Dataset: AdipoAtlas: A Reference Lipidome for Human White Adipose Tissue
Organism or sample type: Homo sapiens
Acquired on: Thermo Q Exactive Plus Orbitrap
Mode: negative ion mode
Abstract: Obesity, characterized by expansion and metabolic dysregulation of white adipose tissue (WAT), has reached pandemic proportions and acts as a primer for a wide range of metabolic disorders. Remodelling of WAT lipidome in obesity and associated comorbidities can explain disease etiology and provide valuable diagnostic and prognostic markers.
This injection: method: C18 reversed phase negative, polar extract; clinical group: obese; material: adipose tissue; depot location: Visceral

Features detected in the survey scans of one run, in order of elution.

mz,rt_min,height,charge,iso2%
181.976,23.60,3.8e4,-,-
206.972,23.65,1.9e5,-,-
205.014,23.65,6.5e4,-,-
181.976,23.67,3.7e4,-,-
1323.931,23.70,5.0e4,-,-
239.129,23.70,4.0e4,-,-
181.976,23.72,3.8e4,-,-
112.999,23.82,3.6e4,-,-
112.982,23.83,4.9e4,-,-
1337.947,23.83,3.8e4,-,-
181.976,23.85,3.7e4,-,-
605.887,23.86,4.5e4,-,-
786.842,23.89,5.9e4,-,-
850.818,23.89,4.5e4,-,-
672.858,23.91,7.1e4,-,-
570.836,23.91,3.7e4,-,-
634.890,23.92,8.3e4,-,-
782.830,23.92,7.4e4,1,-
725.875,23.93,3.5e4,1,-
714.843,23.94,1.1e5,1,37
708.826,23.94,3.5e4,-,-
181.976,23.95,3.8e4,-,-
854.829,23.95,3.8e4,-,-
579.872,23.95,3.6e4,-,-
792.859,23.96,1.3e5,-,-
263.877,23.96,6.3e4,-,-
860.846,23.97,7.5e4,-,-
740.846,23.97,4.8e4,-,-
646.856,23.98,1.7e5,-,-
648.852,23.98,6.2e4,-,-
657.888,23.98,5.3e4,-,-
640.838,23.98,5.2e4,-,-
636.827,23.98,4.8e4,-,-
928.834,23.98,3.7e4,-,-
724.872,23.99,2.1e5,-,-
537.900,24.01,5.9e4,-,-
702.877,24.01,4.8e4,-,-
181.976,24.04,4.1e4,-,-
112.987,24.04,7.0e4,-,-
160.976,24.05,1.9e5,-,-
1351.962,24.07,4.4e4,1,29
181.976,24.10,3.6e4,-,-
138.019,24.13,7.7e4,-,-
206.972,24.14,2.3e5,-,-
231.931,24.14,2.0e5,-,-
228.963,24.14,1.0e5,-,-
114.990,24.14,9.1e4,-,-
104.021,24.15,6.5e4,-,-
128.035,24.16,7.5e4,-,-
256.955,24.16,7.4e4,-,-
160.976,24.18,2.3e5,-,-
157.012,24.18,1.9e5,-,-
105.017,24.18,1.4e5,-,-
204.017,24.18,7.6e4,-,-
172.929,24.18,3.6e4,-,-
204.124,24.19,1.5e5,-,-
205.014,24.19,8.6e4,-,-
138.987,24.19,6.7e4,-,-
133.012,24.22,5.9e4,-,-
115.920,24.26,1.8e5,-,-
160.976,24.27,2.2e5,-,-
762.599,24.27,3.7e4,-,-
115.920,24.32,2.2e5,-,-
366.874,24.35,4.4e4,-,-
115.920,24.36,2.6e5,-,-
761.596,24.37,7.4e4,-,-
640.838,24.37,5.7e4,-,-
492.898,24.37,3.7e4,-,-
401.925,24.38,9.0e4,-,-
568.840,24.42,7.0e4,-,-
850.818,24.42,5.2e4,-,-
598.854,24.42,4.0e4,-,-
656.885,24.42,4.8e5,-,-
165.979,24.42,2.5e5,-,-
160.976,24.42,1.9e5,-,-
589.901,24.42,1.1e5,1,-
504.864,24.42,8.4e4,-,-
672.859,24.42,8.4e4,-,-
265.875,24.42,4.6e4,-,-
782.831,24.43,9.0e4,-,-
572.851,24.43,7.8e4,-,-
786.842,24.43,6.9e4,-,-
488.886,24.43,3.9e4,-,-
181.976,24.43,3.8e4,-,-
662.829,24.43,3.7e4,-,-
638.824,24.43,3.7e4,-,-
704.814,24.43,3.6e4,-,-
115.920,24.44,2.9e5,-,-
521.913,24.44,1.5e5,-,-
594.854,24.44,5.2e4,-,-
808.833,24.44,4.3e4,-,-
230.900,24.44,4.3e4,-,-
580.865,24.45,1.0e5,-,-
112.983,24.45,6.7e4,-,-
434.862,24.45,4.5e4,-,-
442.893,24.48,4.3e5,-,-
582.880,24.48,3.1e5,1,-
646.856,24.48,2.0e5,-,-
714.843,24.48,1.3e5,-,-
500.852,24.48,7.4e4,-,-
526.866,24.48,6.3e4,1,-
657.888,24.48,6.3e4,-,-
364.877,24.48,6.3e4,-,-
636.827,24.48,6.1e4,-,-
496.949,24.48,3.5e4,-,-
158.975,24.49,4.1e5,-,-
160.976,24.49,2.0e5,-,-
792.859,24.49,1.5e5,-,-
512.878,24.49,1.2e5,-,-
265.950,24.49,7.5e4,-,-
432.865,24.49,7.3e4,-,-
458.868,24.49,5.1e4,-,-
444.891,24.50,1.4e5,-,-
436.877,24.50,8.1e4,-,-
702.877,24.50,5.2e4,-,-
556.873,24.50,3.7e4,-,-
510.881,24.51,4.1e5,-,-
578.868,24.51,3.3e5,1,-
536.884,24.51,1.8e5,1,-
498.915,24.51,1.7e5,-,-
537.900,24.51,7.3e4,-,-
263.877,24.51,6.9e4,-,-
522.914,24.51,5.4e4,-,-
570.836,24.51,4.8e4,-,-
428.961,24.51,4.8e4,-,-
159.975,24.52,6.4e4,-,-
594.842,24.52,5.4e4,-,-
708.826,24.52,4.4e4,-,-
323.909,24.52,3.8e4,-,-
604.871,24.53,1.4e5,-,-
454.927,24.53,6.7e4,-,-
298.887,24.53,6.3e4,-,-
112.999,24.53,4.9e4,-,-
112.983,24.53,4.2e4,-,-
530.867,24.54,4.3e4,-,-
420.899,24.54,4.2e4,-,-
511.884,24.54,3.5e4,-,-
566.903,24.55,1.4e5,-,-
502.849,24.55,5.2e4,-,-
854.830,24.55,4.2e4,-,-
588.897,24.55,9.7e5,-,-
158.975,24.55,3.7e5,-,-
724.872,24.55,2.7e5,1,7
115.920,24.55,2.6e5,-,-
650.868,24.55,1.9e5,-,-
718.855,24.55,1.1e5,1,-
860.847,24.55,9.7e4,-,-
634.890,24.55,9.0e4,1,21
469.912,24.55,8.3e4,-,-
526.855,24.55,6.5e4,-,-
740.846,24.55,6.5e4,-,-
648.852,24.55,5.7e4,-,-
605.887,24.55,5.2e4,-,-
928.834,24.55,4.6e4,-,-
770.864,24.55,3.5e4,-,-
458.879,24.56,7.3e4,-,-
716.839,24.56,4.1e4,-,-
228.963,24.59,9.0e4,-,-
515.896,24.60,4.2e4,-,-
181.976,24.64,4.2e4,-,-
184.007,24.69,2.2e5,-,-
160.976,24.72,2.3e5,-,-
181.976,24.72,4.2e4,-,-
204.017,24.73,7.2e4,-,-
187.942,24.74,9.3e4,-,-
160.976,24.74,2.2e5,1,-
112.987,24.74,6.0e4,-,-
127.040,24.74,3.8e4,-,-
112.999,24.75,3.8e4,-,-
112.987,24.77,7.9e4,-,-
157.012,24.80,1.8e5,-,-
228.963,24.80,1.1e5,-,-
112.982,24.87,4.1e4,-,-
160.976,24.92,2.1e5,-,-
181.976,24.96,3.7e4,-,-
112.983,24.99,5.4e4,-,-
522.914,25.01,6.3e4,-,-
928.834,25.01,5.9e4,-,-
160.976,25.02,2.1e5,-,-
181.976,25.04,4.4e4,-,-
580.865,25.09,1.3e5,-,-
716.839,25.09,5.6e4,-,-
181.976,25.09,3.9e4,-,-
624.861,25.12,4.3e4,-,-
112.983,25.13,6.1e4,-,-
322.893,25.14,3.8e4,-,-
181.976,25.17,4.0e4,-,-
160.976,25.20,2.0e5,-,-
181.976,25.20,5.2e4,-,-
216.937,25.21,6.6e4,-,-
116.921,25.21,5.2e4,-,-
375.909,25.21,3.7e4,-,-
115.920,25.22,3.0e5,-,-
104.954,25.24,2.2e5,-,-
160.976,25.24,2.2e5,-,-
112.987,25.25,6.5e4,-,-
443.897,25.25,4.7e4,-,-
657.888,25.27,6.9e4,-,-
730.815,25.28,3.5e4,-,-
318.952,25.31,8.1e4,-,-
